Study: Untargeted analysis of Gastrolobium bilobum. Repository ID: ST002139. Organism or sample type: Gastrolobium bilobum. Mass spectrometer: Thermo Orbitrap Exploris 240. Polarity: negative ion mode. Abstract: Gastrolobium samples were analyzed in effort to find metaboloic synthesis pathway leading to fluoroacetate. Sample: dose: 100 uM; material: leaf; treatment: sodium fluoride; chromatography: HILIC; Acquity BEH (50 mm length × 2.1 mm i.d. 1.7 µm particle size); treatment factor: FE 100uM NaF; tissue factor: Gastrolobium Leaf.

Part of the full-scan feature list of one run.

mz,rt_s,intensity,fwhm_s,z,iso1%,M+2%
311.114,96,7.3e4,1,-,-,-
378.141,96,6.2e4,1,-,-,-
215.973,96,6.0e4,3,-,-,-
216.994,96,5.6e4,3,-,-,-
242.052,96,3.9e5,4,-,-,-
334.077,96,1.1e5,1,-,-,-
157.872,96,9.7e4,3,-,-,-
283.010,96,8.7e4,1,-,-,-
194.989,96,6.4e4,6,-,-,-
146.966,96,1.9e5,3,-,-,-
266.089,96,1.7e5,1,-,-,-
138.860,96,1.6e5,4,-,-,-
386.841,96,1.5e5,3,-,-,-
302.066,96,5.8e4,1,-,-,-
358.099,97,1.5e5,1,-,-,-
170.997,97,7.2e4,2,-,-,-
214.057,97,2.3e5,1,-,-,-
155.874,97,1.7e5,4,-,-,-
326.903,97,1.4e5,3,-,-,-
232.764,97,6.3e4,2,-,-,-
342.836,97,5.8e4,3,-,-,-
197.067,97,3.5e5,1,-,-,-
362.970,97,2.8e5,15,-,-,-
151.061,97,2.5e5,1,-,-,-
179.056,97,1.8e5,4,-,-,-
265.054,97,1.0e5,2,-,-,-
234.832,97,7.8e4,2,-,-,-
236.953,97,5.7e4,2,-,-,-
299.919,97,1.8e5,4,-,-,-
210.969,97,6.3e4,3,-,-,-
93.008,97,5.3e5,5,-,-,-
479.141,97,1.8e5,1,1,27,-
224.804,97,8.6e4,3,-,-,-
112.015,97,6.9e4,2,-,-,-
296.074,97,6.5e4,1,-,-,-
408.823,97,6.4e4,2,-,-,-
469.112,97,3.1e5,1,1,20,32
496.131,97,2.1e5,1,1,17,-
269.055,97,1.6e5,1,-,-,-
142.982,97,1.1e5,3,-,-,-
433.136,97,6.7e4,1,-,-,-
194.906,98,3.3e5,3,-,-,-
168.836,98,2.7e5,3,-,-,-
258.916,98,2.4e5,3,-,-,-
185.022,98,1.9e5,3,-,-,-
493.156,98,1.3e5,1,-,-,-
174.829,98,1.2e5,2,-,-,-
98.972,98,8.8e4,4,-,-,-
485.125,98,8.3e4,1,-,-,-
248.960,98,7.9e4,2,-,-,-
217.036,98,7.0e4,1,-,-,-
390.870,98,6.0e4,2,-,-,-
100.934,98,6.3e5,3,-,-,-
300.094,98,3.1e5,1,-,-,-
228.037,98,1.4e5,2,-,-,-
68.996,98,1.3e5,2,-,-,-
212.979,98,1.3e5,5,-,-,-
483.128,98,1.0e5,1,-,-,-
208.935,98,7.4e4,3,-,-,-
591.266,98,6.5e4,1,-,-,-
144.923,98,6.5e5,4,-,-,-
170.833,98,4.1e5,3,-,-,-
172.830,98,2.5e5,2,-,-,-
318.980,98,1.3e5,1,-,-,-
101.934,98,1.1e5,2,-,-,-
210.983,98,1.1e5,1,-,-,-
325.862,98,1.1e5,4,-,-,-
321.904,98,9.4e4,1,-,-,-
227.060,98,7.2e4,2,-,-,-
195.906,98,6.7e4,3,-,-,-
283.104,98,6.6e5,1,1,11,-
173.829,98,1.5e5,1,-,-,-
177.903,98,1.2e5,4,-,-,-
248.887,98,1.0e5,2,-,-,-
351.091,98,9.0e4,1,-,-,-
143.865,98,8.7e4,1,-,-,-
255.927,98,7.6e4,1,-,-,-
376.813,98,7.4e4,3,-,-,-
226.801,98,7.0e4,3,-,-,-
174.865,98,6.8e4,3,-,-,-
171.831,98,6.1e5,1,-,-,-
170.871,98,4.6e5,3,-,-,-
191.855,98,4.2e5,1,-,-,-
180.900,98,3.5e5,3,-,-,-
185.866,98,2.0e5,3,-,-,-
357.880,98,1.8e5,1,-,-,-
102.957,98,1.1e5,2,-,-,-
397.939,98,9.5e4,1,-,-,-
315.834,98,6.1e5,1,-,-,-
213.880,98,5.2e5,2,-,-,-
317.830,98,4.8e5,1,-,-,-
132.992,98,2.2e5,14,-,-,-
192.900,98,1.7e5,1,-,-,-
359.877,98,1.5e5,1,-,-,-
259.897,98,1.4e5,1,-,-,-
144.977,98,1.4e5,4,-,-,-
220.854,98,1.4e5,1,-,-,-
296.982,98,9.5e4,7,-,-,-
196.877,98,7.9e4,1,-,-,-
265.886,98,2.8e5,1,-,-,-
269.845,98,1.7e5,1,-,-,-
145.924,98,9.3e4,1,-,-,-
183.835,99,5.2e5,1,-,-,-
184.868,99,3.1e5,1,-,-,-
440.661,99,2.7e5,1,-,-,-
177.845,99,1.6e5,1,-,-,-
161.850,99,5.9e5,1,-,-,-
125.873,99,3.8e5,1,-,-,-
211.831,99,3.5e5,1,-,-,-
116.929,99,3.3e5,5,-,-,-
165.844,99,2.4e5,1,-,-,-
127.870,99,2.0e5,1,-,-,-
454.676,99,2.0e5,1,-,-,-
221.903,99,5.9e5,1,-,-,-
94.925,99,4.3e5,1,-,-,-
315.072,99,2.3e5,1,-,-,-
199.795,99,5.1e5,1,-,-,-
93.008,99,5.7e5,3,-,-,-
70.946,99,3.0e5,2,-,-,-
170.848,100,5.5e5,1,-,-,-
227.059,100,5.2e5,1,-,-,-
151.874,100,5.5e5,1,-,-,-
191.816,100,4.8e5,1,-,-,-
233.854,100,2.5e5,1,-,-,-
215.877,100,6.0e5,1,-,-,-
144.923,100,5.2e5,1,-,-,-
184.877,100,4.0e5,1,-,-,-
136.892,100,4.2e5,1,-,-,-
140.976,100,3.4e5,1,-,-,-
136.863,100,3.3e5,1,-,-,-
333.800,100,2.9e5,1,-,-,-
120.032,100,2.3e5,3,-,-,-
222.851,100,3.5e5,1,-,-,-
220.854,100,4.9e5,1,-,-,-
110.899,100,5.4e5,1,-,-,-
199.821,100,4.4e5,2,-,-,-
178.834,100,3.8e5,2,-,-,-
118.931,101,5.6e5,1,-,-,-
370.815,101,2.6e5,0,-,-,-
286.854,101,2.2e5,1,-,-,-
287.044,101,3.9e5,1,-,-,-
717.689,101,6.1e4,1,-,-,-
759.669,102,5.7e4,2,-,-,-
800.651,102,6.7e4,1,-,-,-
384.840,102,6.6e4,2,-,-,-
300.878,102,5.8e4,1,-,-,-
548.766,102,4.2e5,2,1,9,46
93.008,102,3.6e5,1,-,-,-
632.728,102,1.6e5,2,-,-,-
634.726,102,8.7e4,2,-,-,-
716.689,102,1.0e5,2,-,-,-
842.632,102,5.6e4,1,-,-,-
843.630,102,9.6e4,1,1,51,-
801.650,102,8.2e4,1,-,-,-
758.670,103,5.6e4,1,-,-,-
479.141,103,2.3e5,1,1,29,-
98.907,103,9.7e4,1,-,-,-
288.084,103,2.7e5,1,1,15,-
242.078,103,1.9e5,1,-,-,-
286.854,103,1.7e5,1,-,-,-
454.776,103,9.6e4,1,-,-,-
372.812,103,7.9e4,2,-,-,-
223.798,103,5.8e4,1,-,-,-
456.774,103,5.5e4,1,-,-,-
271.106,103,1.5e5,1,-,-,-
370.815,103,1.4e5,1,-,-,-
288.851,103,8.6e4,2,-,-,-
448.831,103,8.4e4,4,-,-,-
442.813,103,5.6e4,2,-,-,-
532.793,103,5.6e4,1,-,-,-
364.870,103,1.8e5,4,-,-,-
462.165,103,1.1e5,1,-,-,-
231.946,104,6.0e4,1,-,-,-
182.032,104,1.5e5,1,-,-,-
157.872,104,9.9e4,1,-,-,-
354.841,104,9.4e4,3,-,-,-
149.046,104,7.4e4,6,-,-,-
134.047,104,2.0e5,8,-,-,-
195.051,104,1.3e5,5,-,-,-
204.030,104,5.8e5,1,1,11,-
203.022,104,2.7e5,1,-,-,-
287.992,104,7.9e4,1,-,-,-
272.018,104,7.2e4,1,-,-,-
237.080,104,5.6e4,1,-,-,-
249.095,104,1.2e5,1,-,-,-
358.851,104,1.1e5,4,-,-,-
170.871,104,1.1e5,3,-,-,-
160.842,104,9.9e4,3,-,-,-
162.839,104,9.8e4,3,-,-,-
270.880,104,8.7e4,3,-,-,-
156.067,104,8.4e4,1,-,-,-
553.157,104,6.5e4,1,-,-,-
144.923,104,4.7e5,6,-,-,-
100.934,104,3.8e5,8,-,-,-
385.136,104,1.4e5,1,-,-,-
165.023,104,1.1e5,2,-,-,-
143.046,104,1.0e5,1,-,-,-
185.022,104,8.0e4,5,-,-,-
547.167,104,7.0e4,1,-,-,-
269.055,105,5.3e5,1,1,9,29
